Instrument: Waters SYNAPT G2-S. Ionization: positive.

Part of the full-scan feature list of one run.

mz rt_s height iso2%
441.319 615 1.5e3 -
111.092 615 8.7e2 -
247.167 615 6.3e2 -
229.106 615 5.5e2 -
377.120 615 4.9e2 -
318.125 615 4.8e2 -
421.146 615 4.2e2 -
663.451 615 3.9e2 -
472.812 615 3.8e2 -
280.097 615 3.6e2 -
164.107 615 3.4e2 -
495.340 620 2.1e3 -
383.314 620 1.3e3 -
427.337 620 1.2e3 -
462.864 620 9.5e2 -
216.837 620 7.8e2 -
471.363 620 6.5e2 -
845.698 620 5.5e2 -
504.846 620 5.3e2 -
149.083 620 4.4e2 -
338.108 620 3.5e2 -
689.528 620 2.5e2 -
549.411 623 2.0e3 -
349.272 623 5.9e2 -
181.096 623 5.1e2 -
708.805 623 4.4e2 -
489.193 623 3.8e2 -
422.882 623 3.0e2 -
395.240 623 3.0e2 -
473.344 623 2.7e2 -
430.388 628 6.0e2 -
164.119 628 5.9e2 -
290.075 628 5.9e2 -
320.864 628 4.6e2 -
293.173 628 4.5e2 -
157.084 628 4.1e2 -
572.833 628 3.5e2 -
286.951 628 3.3e2 -
537.254 628 2.7e2 -
327.381 628 2.4e2 -
